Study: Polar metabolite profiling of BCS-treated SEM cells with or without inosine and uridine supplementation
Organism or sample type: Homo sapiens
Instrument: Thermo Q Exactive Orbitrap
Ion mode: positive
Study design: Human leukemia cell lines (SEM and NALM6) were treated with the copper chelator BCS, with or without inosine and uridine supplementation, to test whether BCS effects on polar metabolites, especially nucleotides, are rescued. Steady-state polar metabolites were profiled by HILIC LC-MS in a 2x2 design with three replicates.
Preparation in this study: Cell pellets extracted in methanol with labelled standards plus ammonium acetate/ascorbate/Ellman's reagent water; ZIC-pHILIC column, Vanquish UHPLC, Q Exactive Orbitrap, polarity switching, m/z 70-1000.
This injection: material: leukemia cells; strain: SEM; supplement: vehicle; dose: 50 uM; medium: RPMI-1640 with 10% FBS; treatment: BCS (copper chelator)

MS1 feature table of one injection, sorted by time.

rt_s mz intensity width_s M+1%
6 200.184 8.0e4 99 -
6 322.318 7.8e4 14 -
6 124.039 7.0e4 99 -
7 239.107 9.8e4 12 -
7 167.034 9.2e4 31 -
7 341.360 6.4e4 22 -
8 302.247 8.0e4 6 -
8 90.091 6.3e4 19 -
10 319.078 1.4e5 16 -
12 252.101 1.1e5 14 -
12 238.122 8.8e4 12 -
12 100.076 6.2e4 17 -
12 648.518 6.2e4 56 -
12 172.116 6.2e4 8 -
13 112.076 8.9e4 95 -
13 269.113 8.3e4 16 -
13 153.139 7.3e4 12 -
13 287.090 7.3e4 14 -
13 277.179 5.5e4 10 -
14 85.076 6.4e5 5 -
14 284.082 1.6e5 23 -
14 384.310 7.6e4 95 -
14 790.622 7.1e4 7 -
14 234.091 6.9e4 12 -
15 195.186 1.5e5 18 -
15 271.115 1.4e5 20 -
16 223.217 1.1e5 16 -
16 751.409 1.0e5 29 -
18 139.123 1.9e5 18 -
19 184.112 1.1e5 18 -
19 290.240 8.3e4 96 -
19 434.311 8.1e4 91 -
19 141.091 6.8e4 87 -
19 268.087 6.6e4 13 -
19 115.075 5.7e4 8 -
20 686.437 7.8e4 48 -
20 138.055 7.1e4 88 -
20 93.021 5.9e4 25 -
21 367.132 7.6e4 30 -
21 169.122 5.0e4 8 -
22 85.076 5.0e5 6 -
22 312.253 5.2e4 11 -
22 319.284 4.9e4 7 -
24 358.367 5.1e5 79 -
24 752.405 9.8e4 36 -
24 293.195 7.4e4 30 -
24 112.039 6.5e4 12 -
24 165.018 5.1e4 29 -
25 272.185 6.2e4 87 -
25 258.170 5.6e4 44 -
25 437.373 5.1e4 12 -
26 274.274 9.0e5 23 21
26 145.076 2.3e5 22 -
26 403.232 7.9e4 91 -
26 260.185 5.9e4 11 -
27 246.243 4.1e5 22 17
27 147.055 9.8e4 32 -
27 322.910 6.0e4 23 -
28 218.211 2.4e5 24 -
28 99.055 5.7e4 10 -
28 249.185 4.6e4 20 -
30 682.422 6.9e4 28 -
30 120.044 6.3e4 59 -
30 222.112 5.5e4 8 -
31 330.336 2.7e5 38 23
31 245.138 5.1e4 19 -
31 113.071 4.7e4 11 -
31 182.118 4.4e4 6 -
32 359.371 1.3e5 77 -
32 235.169 4.8e4 17 -
32 283.190 4.6e4 6 -
33 72.162 8.5e4 96 -
33 774.597 5.9e4 13 -
33 191.164 5.8e4 42 -
33 149.133 5.1e4 12 -
33 658.509 4.8e4 17 -
33 186.113 4.7e4 10 -
34 85.076 4.2e5 6 -
34 103.087 2.1e5 14 -
34 277.179 5.7e4 49 -
34 768.551 4.6e4 6 -
34 144.927 4.5e4 7 -
37 263.081 1.7e5 43 -
38 271.226 7.6e4 96 -
38 211.097 5.3e4 28 -
38 133.079 5.3e4 30 -
38 666.464 5.1e4 18 -
38 747.608 4.7e4 7 -
40 475.414 8.4e4 96 -
40 257.222 5.4e4 16 -
40 89.060 5.0e4 7 -
40 445.335 4.5e4 19 -
40 158.081 4.5e4 10 -
42 71.939 8.2e5 40 -
42 243.206 6.0e4 29 -
42 71.085 5.5e4 16 -
42 621.494 5.5e4 17 -
43 172.116 6.6e4 36 -
43 285.290 5.4e4 17 -
43 367.269 5.1e4 7 -
